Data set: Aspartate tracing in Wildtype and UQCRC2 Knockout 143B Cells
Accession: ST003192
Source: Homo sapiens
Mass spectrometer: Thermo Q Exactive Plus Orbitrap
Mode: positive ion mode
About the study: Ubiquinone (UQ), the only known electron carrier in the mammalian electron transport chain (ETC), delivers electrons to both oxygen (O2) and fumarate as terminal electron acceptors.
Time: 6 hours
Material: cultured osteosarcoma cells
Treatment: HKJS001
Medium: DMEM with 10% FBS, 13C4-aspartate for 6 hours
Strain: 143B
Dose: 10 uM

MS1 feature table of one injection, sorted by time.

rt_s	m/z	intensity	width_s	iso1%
223	165.139	3.7e4	23	-
223	168.123	3.6e4	47	-
223	364.226	3.1e4	10	-
223	151.112	3.0e4	13	-
223	147.076	2.7e4	10	-
223	178.159	2.6e4	10	-
224	168.138	5.0e4	131	-
224	476.306	4.2e4	44	-
224	121.101	3.2e4	16	-
224	195.081	3.0e4	10	-
226	124.076	2.5e5	20	-
226	121.040	1.7e5	22	-
226	196.077	1.3e5	17	-
226	171.078	7.3e4	15	-
226	88.079	5.3e4	17	-
226	161.132	3.9e4	7	-
226	611.184	3.8e4	89	-
226	135.117	3.8e4	32	-
226	187.107	3.6e4	55	-
226	242.175	3.4e4	15	-
226	201.123	3.2e4	16	-
226	396.331	3.2e4	13	-
226	280.263	3.1e4	23	-
226	144.927	3.1e4	10	-
227	274.055	3.8e4	13	-
227	212.164	3.7e4	73	-
227	122.071	3.2e4	17	-
227	267.143	3.0e4	22	-
229	99.092	4.3e4	26	-
229	126.128	3.5e4	19	-
229	177.091	2.9e4	15	-
230	170.165	1.6e5	20	-
230	258.196	1.3e5	28	-
230	197.165	1.1e5	28	-
230	245.164	1.1e5	28	-
230	161.107	7.6e4	26	-
230	198.196	6.7e4	12	-
230	225.138	5.3e4	48	-
230	202.122	4.8e4	39	-
230	151.061	4.3e4	20	-
230	440.357	4.2e4	10	-
230	484.384	3.6e4	9	-
230	339.263	3.5e4	23	-
230	331.216	3.3e4	12	-
230	517.428	3.2e4	15	-
232	536.165	5.2e4	153	-
232	470.420	4.0e4	23	-
232	122.060	3.7e4	28	-
232	700.425	2.5e4	12	-
233	124.039	1.8e5	31	-
233	263.081	1.6e5	165	-
233	234.185	6.2e4	137	-
233	105.045	6.2e4	342	-
233	382.041	6.0e4	9	-
233	228.268	5.7e4	51	-
233	223.096	3.7e4	36	-
233	233.914	3.0e4	13	-
233	75.094	3.0e4	45	-
235	274.216	4.1e4	55	-
235	132.065	3.8e4	23	-
235	285.180	3.4e4	15	-
235	270.315	3.1e4	12	-
236	88.078	1.2e5	6	-
238	168.065	1.7e5	22	-
238	290.074	9.1e4	16	-
238	200.143	7.7e4	68	-
238	183.095	6.8e4	165	-
238	335.279	5.7e4	127	-
238	286.958	4.4e4	38	-
238	115.112	3.9e4	35	-
238	804.487	3.8e4	45	-
238	193.143	3.7e4	19	-
238	141.983	3.6e4	32	-
238	264.195	3.5e4	25	-
238	212.128	3.2e4	12	-
238	706.536	3.1e4	23	-
238	123.117	3.0e4	23	-
238	162.091	2.9e4	16	-
238	616.460	2.8e4	19	-
239	207.017	3.8e4	15	-
239	758.220	3.3e4	23	-
240	220.169	3.9e4	17	-
240	184.133	3.5e4	61	-
240	121.029	3.2e4	10	-
240	528.409	3.0e4	12	-
242	191.164	7.9e4	223	-
242	227.175	3.4e4	23	-
242	716.435	3.3e4	29	-
242	735.570	2.8e4	12	-
243	213.138	1.9e5	12	-
243	171.156	5.5e4	18	-
243	261.130	5.0e4	16	-
243	444.404	4.9e4	20	-
243	183.149	4.7e4	33	-
243	165.091	3.2e4	12	-
243	281.247	3.2e4	15	-
243	82.066	3.1e4	22	-
245	128.953	6.1e4	95	-
245	271.226	4.0e4	29	-
246	165.102	3.8e4	74	-
246	89.073	3.6e4	23	-
246	201.123	3.5e4	15	-
246	704.576	3.2e4	19	-
248	193.095	4.3e4	67	-
248	199.096	3.9e4	10	-
248	210.112	3.7e4	16	-
248	93.070	3.1e4	16	-
248	216.123	3.1e4	19	-
249	105.954	1.2e5	13	-
249	168.123	3.7e4	20	-
249	127.073	3.0e4	16	-
251	206.139	5.8e4	39	-
251	172.042	4.3e4	28	-
252	197.128	4.7e4	18	-
252	212.033	4.5e4	39	-
252	181.059	3.6e4	22	-
252	90.018	3.5e4	22	-
252	173.155	3.5e4	32	-
252	206.154	3.4e4	22	-
252	151.112	3.0e4	16	-
252	278.248	2.7e4	10	-
254	207.017	3.1e4	9	-
255	244.097	5.1e4	9	-
255	200.128	3.9e4	39	-
255	137.046	3.4e4	7	-
257	147.055	5.0e4	163	-
257	99.056	4.5e4	143	-
257	185.128	3.3e4	19	-
257	227.127	3.2e4	7	-
257	214.180	2.9e4	15	-
258	257.149	4.7e4	82	-
259	400.243	6.6e4	342	-
259	230.173	4.1e4	16	-
259	159.157	4.0e4	19	-
259	156.981	3.7e4	46	-
259	177.127	3.1e4	35	-
261	308.279	5.2e4	141	-
261	124.041	3.4e4	16	-
261	98.060	3.4e4	25	-
262	335.105	1.2e5	25	-
262	277.199	8.9e4	228	-
262	119.090	8.1e4	162	-
262	137.107	6.4e4	9	-
262	215.150	4.5e4	10	-
262	147.092	4.1e4	20	-
262	384.221	3.4e4	16	-
262	716.434	3.0e4	15	-
264	229.235	4.9e4	136	-
264	126.066	4.8e4	109	-
264	260.160	4.4e4	20	-
264	280.055	4.4e4	10	-
264	151.086	4.2e4	34	-
264	140.070	4.2e4	36	-
264	327.201	4.1e4	114	-
264	458.383	4.0e4	16	-
264	470.420	3.9e4	42	-
264	225.185	2.7e4	13	-
265	103.956	2.3e5	6	-
265	382.041	9.9e4	13	-
265	112.051	5.7e4	22	-
265	152.100	5.2e4	23	-
265	203.102	4.0e4	17	-
265	461.138	3.2e4	17	-
267	239.981	1.5e5	19	-
267	194.983	9.3e4	19	-
267	241.979	8.1e4	16	-
267	429.028	6.6e4	12	-
267	304.190	4.1e4	45	-
267	134.117	3.7e4	28	-
267	198.112	3.3e4	42	-
268	192.985	1.8e5	19	-
268	115.054	5.1e4	42	-
268	298.948	4.4e4	6	-
270	324.091	2.0e5	22	-
270	220.093	1.0e5	19	-
270	212.081	5.7e4	51	-
270	384.039	5.1e4	10	-
270	168.138	4.6e4	9	-
271	178.122	1.8e5	87	-
271	124.076	1.8e5	25	-
271	220.155	1.3e5	9	-
271	127.087	6.4e4	349	-
271	365.067	5.7e4	14	-
271	95.049	5.4e4	67	-
271	162.091	4.1e4	13	-
271	317.064	4.0e4	17	-
271	271.226	4.0e4	9	-
271	121.101	3.8e4	41	-
271	216.123	3.4e4	12	-
272	220.135	2.0e5	17	-
272	142.086	1.7e5	29	-
272	264.081	1.6e5	22	-
272	160.097	1.3e5	29	-
272	220.086	1.2e5	13	-
272	245.117	9.4e4	14	-
272	475.169	7.4e4	26	-
272	461.196	6.7e4	16	-
272	202.122	5.6e4	27	-
272	168.102	5.3e4	165	-
272	192.102	5.2e4	43	-
272	204.138	4.7e4	89	-
272	214.159	4.6e4	51	-
272	217.118	4.4e4	10	-
272	231.133	3.8e4	14	-
272	210.134	3.6e4	17	-
274	115.087	1.1e5	19	-
274	495.147	8.0e4	14	-
274	492.271	7.7e4	16	-
274	98.023	6.5e4	14	-
274	283.113	6.4e4	19	-
274	222.148	5.4e4	89	-
274	223.169	5.4e4	102	-
274	226.125	4.9e4	22	-
274	249.185	3.9e4	20	-
274	298.095	3.6e4	7	-
274	155.151	3.5e4	7	-
274	168.123	3.3e4	9	-
275	461.210	2.2e5	17	24
275	447.213	1.5e5	19	-
275	156.102	1.4e5	39	-
275	369.148	7.1e4	26	-
275	228.103	6.5e4	20	-
275	483.192	6.4e4	16	-
275	323.095	6.0e4	19	-
275	446.217	5.4e4	13	-
275	245.164	4.8e4	7	-
275	286.958	4.8e4	23	-
275	124.112	4.5e4	65	-
277	116.034	1.8e5	19	-
277	112.076	8.0e4	25	-
277	180.138	5.8e4	207	-
277	243.097	4.5e4	16	-
277	127.074	4.3e4	13	-
277	227.175	3.7e4	20	-
278	174.112	2.4e5	20	-
278	244.104	7.9e4	22	-
278	179.091	6.0e4	221	-
278	663.452	5.6e4	144	-
278	280.055	5.1e4	9	-
278	335.279	4.5e4	10	-
278	199.175	4.4e4	14	-
278	235.205	4.2e4	10	-
278	220.077	3.9e4	14	-
278	206.190	3.8e4	42	-
280	319.222	6.6e4	19	-
280	227.139	5.8e4	58	-
280	274.216	5.7e4	68	-
280	333.176	5.2e4	13	-
280	256.175	4.8e4	83	-
280	203.121	4.6e4	7	-
280	175.086	3.8e4	14	-
280	476.305	3.3e4	13	-
281	198.087	2.1e5	16	-
281	136.048	7.2e4	16	-
281	469.195	6.7e4	17	-
281	156.050	6.0e4	192	-
281	127.123	5.5e4	54	-
281	161.110	5.0e4	124	-
281	206.117	4.5e4	13	-
281	304.175	4.3e4	32	-
281	137.025	4.0e4	17	-
281	172.156	3.9e4	19	-
281	233.173	3.3e4	12	-
283	453.187	2.2e5	23	28
283	241.154	1.7e5	113	-
283	120.075	1.3e5	14	-
283	115.063	1.2e5	13	-
283	220.151	1.0e5	10	-
283	215.139	1.0e5	29	-
283	186.185	8.3e4	90	-
283	141.983	4.1e4	20	-
283	225.138	4.0e4	32	-
283	149.020	3.8e4	33	-
283	198.149	3.7e4	64	-
283	185.082	3.5e4	6	-
283	136.084	3.4e4	17	-
284	237.086	1.2e5	16	-
284	137.046	1.2e5	19	-
284	120.072	6.7e4	16	-
284	129.066	4.3e4	7	-
284	136.076	4.3e4	17	-
285	325.153	1.3e5	16	-
285	182.009	8.1e4	72	-
285	353.116	7.4e4	26	-
285	128.107	7.3e4	378	-
285	154.086	6.2e4	70	-
285	107.086	5.3e4	22	-
285	161.132	4.7e4	120	-
285	421.199	4.2e4	14	-
285	222.148	4.0e4	39	-
285	217.118	3.9e4	13	-
287	120.076	2.4e5	16	-
287	144.081	2.1e5	13	-
287	166.076	1.2e5	7	-
287	121.065	8.1e4	27	-
287	536.164	6.5e4	58	-
287	267.195	5.5e4	72	-
287	276.126	5.1e4	14	-
287	124.039	4.6e4	38	-
287	181.059	4.6e4	23	-
287	245.149	4.5e4	35	-
287	79.055	4.4e4	20	-
287	251.185	3.9e4	36	-
287	242.175	3.8e4	30	-
288	93.070	1.8e5	14	-
288	212.103	1.6e5	22	-
288	102.047	1.2e5	14	-
288	105.070	9.8e4	33	-
288	387.084	8.2e4	14	-
288	734.566	7.6e4	12	-
288	548.295	5.2e4	10	-
288	214.180	4.9e4	25	-
288	505.220	4.3e4	7	-
288	282.279	4.3e4	6	-
288	129.070	4.1e4	49	-
290	214.098	2.3e5	129	17
290	185.110	2.1e5	7	-
290	157.079	2.1e5	9	-
290	212.105	2.0e5	32	-
290	190.086	1.9e5	17	-
290	167.083	1.7e5	14	-
290	244.063	5.9e4	12	-
290	197.165	5.8e4	29	-
290	732.551	5.6e4	16	-
290	284.294	5.2e4	26	-
290	352.305	5.0e4	32	-
290	181.122	4.9e4	61	-
290	217.027	4.4e4	10	-
290	214.085	4.2e4	10	-
291	158.117	2.2e5	19	-
291	121.078	1.9e5	13	-
291	409.066	1.0e5	12	-
291	404.217	9.1e4	13	-
291	536.393	9.1e4	13	-
291	518.212	8.7e4	13	-
291	188.068	8.3e4	10	-
291	146.117	7.1e4	26	-
291	786.598	6.7e4	19	-
291	229.154	6.6e4	13	-
291	564.221	5.6e4	9	-
291	261.121	4.9e4	57	-
291	216.123	4.7e4	38	-
291	399.143	4.6e4	19	-
291	195.138	4.2e4	33	-
291	206.154	3.8e4	42	-
293	166.080	2.2e5	7	-
293	423.182	2.0e5	29	-
293	120.087	1.4e5	14	-
293	119.073	1.3e5	14	-
293	120.088	1.1e5	9	-
293	120.089	9.0e4	16	-
293	276.144	7.2e4	10	-
293	620.153	6.0e4	10	-
293	132.065	5.7e4	78	-
293	166.101	5.6e4	10	-
293	213.112	5.5e4	25	-
293	77.039	4.9e4	6	-
293	209.153	4.1e4	25	-
293	125.082	3.9e4	23	-
293	212.074	3.7e4	12	-
293	170.092	3.0e4	12	-
294	168.090	9.3e4	9	-
294	209.068	8.8e4	23	-
294	200.092	8.8e4	22	-
294	148.075	7.1e4	26	-
294	166.072	6.4e4	19	-
294	210.112	5.3e4	51	-
294	195.088	3.3e4	17	-
296	156.065	1.4e5	16	-
296	114.055	7.8e4	49	-
296	421.137	7.7e4	17	-
296	226.024	6.7e4	14	-
296	122.081	5.7e4	57	-
296	177.127	4.3e4	23	-
296	139.086	4.3e4	22	-
296	212.118	3.5e4	14	-
296	227.127	3.5e4	19	-
296	268.138	3.5e4	15	-
296	121.101	3.0e4	10	-
297	294.154	6.2e4	32	-
297	174.149	4.7e4	22	-
297	346.090	4.3e4	16	-
297	151.112	4.3e4	33	-
297	282.279	3.9e4	23	-
297	656.251	3.8e4	16	-
297	177.091	3.3e4	17	-
297	804.487	2.9e4	19	-
298	176.143	5.8e4	257	-
298	229.082	4.6e4	14	-
298	231.133	4.2e4	41	-
300	107.086	4.8e4	44	-
300	171.143	4.5e4	13	-
300	488.393	3.8e4	12	-
300	290.134	3.7e4	19	-
301	139.098	1.6e5	16	-
301	147.080	3.9e4	12	-
303	345.086	2.0e5	23	-
303	213.138	7.7e4	10	-
303	126.066	7.4e4	35	-
303	141.983	4.6e4	6	-
